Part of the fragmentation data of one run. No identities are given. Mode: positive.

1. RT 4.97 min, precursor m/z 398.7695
mass/charge	I(rel)
398.7674	100
357.1982	54
359.2222	42
395.1617	30
379.3051	29
227.1121	24
89.0589	23
368.1389	23
360.2234	22
117.0900	21
341.1714	21
109.0998	20
213.2396	19
364.2795	19

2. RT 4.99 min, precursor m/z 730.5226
mass/charge	I(rel)
730.5272	100
221.1319	12
624.0655	12
383.2682	11
728.5091	11
308.2051	11
487.2962	11
579.2706	11
371.1749	11
230.2439	10
302.2220	10
219.0989	10
247.1642	10
161.1111	9

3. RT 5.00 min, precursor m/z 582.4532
mass/charge	I(rel)
582.4585	100
230.2416	24
212.2352	22
375.2081	11
200.1418	8
123.0782	7
231.2520	7
327.1966	7
580.3328	7
564.3240	6
579.3403	6
199.1432	6
379.0895	6
580.3956	6

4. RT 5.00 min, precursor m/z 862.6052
mass/charge	I(rel)
375.2139	100
373.2027	23
511.3400	14
842.6417	11
550.4378	10
376.2193	9
374.2028	8
594.4479	7
512.3495	7
530.2557	6
499.0792	6
200.1211	6
224.0763	6
226.2421	6

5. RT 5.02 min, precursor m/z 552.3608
mass/charge	I(rel)
193.0478	100
385.0905	35
511.3374	24
149.0229	23
533.1069	16
341.0648	16
386.0910	15
194.0515	6
512.3348	5
534.0968	4
418.7899	3
552.3561	3
175.0381	3
359.0756	3

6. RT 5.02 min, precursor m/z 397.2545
mass/charge	I(rel)
357.2039	100
285.1312	49
358.2017	18
267.1236	18
133.0809	10
273.2096	10
147.1065	10
129.0691	9
359.2060	9
253.1022	9
323.1924	8
355.1935	8
268.1193	8
279.1082	8

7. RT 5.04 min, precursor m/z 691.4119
mass/charge	I(rel)
357.2018	100
358.2065	21
398.2271	12
691.4164	11
359.2119	5
355.1868	5
375.2118	3
340.1906	3
336.2300	2
355.2285	2
649.0641	2
185.0926	2
373.1959	2
486.2812	2

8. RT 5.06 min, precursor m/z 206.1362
mass/charge	I(rel)
206.1356	100
188.1228	14
166.1179	10

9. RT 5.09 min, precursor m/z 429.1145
mass/charge	I(rel)
429.1171	100
385.0889	56
254.2443	47
386.0886	44
193.0473	37
141.1300	26
233.1306	26
353.2291	23
269.1848	20
427.2614	20
388.9927	19
133.0868	19
281.0740	19
297.0450	18

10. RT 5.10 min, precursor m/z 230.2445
mass/charge	I(rel)
230.2468	100
95.0829	5
228.2439	3

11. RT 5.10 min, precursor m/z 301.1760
mass/charge	I(rel)
301.1754	100
255.1741	37
255.2033	20
157.1047	16
88.0347	15
283.1942	13
285.1859	12
131.0712	11
249.2187	11
147.1183	11
109.1022	11
169.0989	10
191.1055	10
255.2356	9

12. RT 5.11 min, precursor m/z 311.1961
mass/charge	I(rel)
143.0069	100
98.9835	46
85.0985	20
151.1073	19
137.1319	16
99.0018	16
99.1022	15
184.0372	14
203.1063	13
267.1762	13
174.1408	13
157.0827	11
270.8553	10
233.0660	8

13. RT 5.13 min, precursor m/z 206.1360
mass/charge	I(rel)
206.1350	100
172.9497	15
95.0474	14
145.0605	12
186.0079	10
96.9656	9
171.1038	9
102.0526	7

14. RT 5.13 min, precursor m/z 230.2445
mass/charge	I(rel)
230.2454	100
170.0815	10
212.2299	7
228.2657	7
213.2399	5
171.1142	5
189.9645	5
173.1297	4

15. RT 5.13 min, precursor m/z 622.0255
mass/charge	I(rel)
622.0276	100
455.9747	13
356.1915	12
137.0970	11
379.0037	10
212.9087	10
315.1958	9
177.1076	9
175.0951	8
349.9662	8
437.2312	8
227.9278	8
612.8732	8
425.0927	8

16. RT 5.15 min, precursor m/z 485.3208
mass/charge	I(rel)
485.3259	100
228.1260	26
424.2928	18
409.3371	16
483.2968	16
227.1739	15
313.1677	14
451.1195	14
293.1923	14
479.2760	14
217.1494	13
103.0705	12
455.3079	12
463.1177	12

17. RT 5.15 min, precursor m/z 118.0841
mass/charge	I(rel)
118.0842	100
99.0796	10

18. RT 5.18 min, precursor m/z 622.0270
mass/charge	I(rel)
622.0254	100
367.2470	12
317.2083	11
209.1258	10
333.9731	10
380.1833	10
302.0681	10
267.1735	9
325.1338	9
237.0810	9
162.9620	9
227.9229	8
509.3241	8
177.1124	8

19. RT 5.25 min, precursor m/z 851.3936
mass/charge	I(rel)
437.1938	100
438.1996	14
808.0093	11
832.9694	8
808.9985	8
512.3216	6
511.2938	5
700.2723	5
439.1886	5
247.1122	4
282.1326	4
505.1514	4
149.1315	4
370.0165	4

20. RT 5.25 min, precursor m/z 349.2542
mass/charge	I(rel)
85.0261	100
86.0290	38
259.2024	37
163.0545	36
289.2139	27
164.0590	26
149.0922	25
145.0508	24
109.0962	23
315.1827	21
285.1941	20
243.0606	20
287.1903	18
128.0395	18

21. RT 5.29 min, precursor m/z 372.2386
mass/charge	I(rel)
372.2414	100
356.2037	29
167.1026	20
268.2644	17
370.2964	13
307.2265	12
357.2241	11
340.1690	10
295.1588	6
335.2201	5
144.0904	5
161.0243	5
355.2629	5
168.1080	5

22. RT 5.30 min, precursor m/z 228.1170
mass/charge	I(rel)
228.1146	100
121.0908	38
209.1884	23
191.1733	22

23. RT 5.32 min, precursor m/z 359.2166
mass/charge	I(rel)
359.2125	100
357.2153	55
172.1301	15
158.9922	14
339.1855	12
165.1302	12
255.2431	10
115.0796	10
226.2077	9
257.2214	9
342.9437	9
340.1898	8
296.1696	8
273.1760	7

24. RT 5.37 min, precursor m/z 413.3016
mass/charge	I(rel)
413.2971	100
395.2965	57
167.0817	38
95.0800	36
272.1670	35
371.1838	32
273.2278	29
389.1529	28
341.2065	27
395.2248	27
371.2122	26
359.2103	24
388.1599	24
332.1840	23

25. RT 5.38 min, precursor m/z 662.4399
mass/charge	I(rel)
662.4435	100
261.1284	4
217.1014	3
359.2126	3
323.2507	3
660.4509	3
401.1985	3
305.1631	2
324.2039	2
655.8210	2
349.2332	2
317.1999	2
208.0942	2
325.1776	2

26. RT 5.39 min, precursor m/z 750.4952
mass/charge	I(rel)
750.4985	100
305.1521	8
393.2079	5
341.2158	4
261.1329	4
387.9567	4
421.2018	4
237.0824	4
601.3240	4
199.1705	4
173.0839	4
748.4659	3
133.0937	3
414.1929	3

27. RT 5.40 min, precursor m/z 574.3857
mass/charge	I(rel)
574.3865	100
191.1194	25
188.0997	20
103.0386	16
187.0993	16
147.1095	16
204.8798	16
212.1415	16
572.4344	15
431.9195	15
230.0553	14
461.2958	14
316.1819	13
299.0568	13

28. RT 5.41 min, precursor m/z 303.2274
mass/charge	I(rel)
257.2283	100
201.1630	52
202.1648	38
179.1050	31
110.1039	30
301.1844	27
147.1159	26
301.2122	24
241.2377	22
248.1660	21
193.1232	21
123.1128	19
245.2076	19
211.0351	18

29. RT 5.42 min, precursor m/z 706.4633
mass/charge	I(rel)
706.4669	100
375.2120	43
624.2939	37
426.0569	35
473.1541	34
393.2712	34
353.1795	33
271.1691	32
301.2219	32
521.3597	32
270.1478	31
263.1445	31
191.0823	30
311.1276	30

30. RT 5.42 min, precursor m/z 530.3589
mass/charge	I(rel)
530.3641	100
228.1233	14
325.2306	6
387.1815	5
188.1515	5
528.3177	4
175.1336	4
383.2584	4
277.1328	4
375.2368	4
281.0655	4
509.3809	4
419.0213	4
423.3012	3

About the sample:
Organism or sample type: Homo sapiens
Instrument: maXis
Preparation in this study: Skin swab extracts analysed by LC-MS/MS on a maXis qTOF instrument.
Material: skin swab extract
Project: skin swabs
Repository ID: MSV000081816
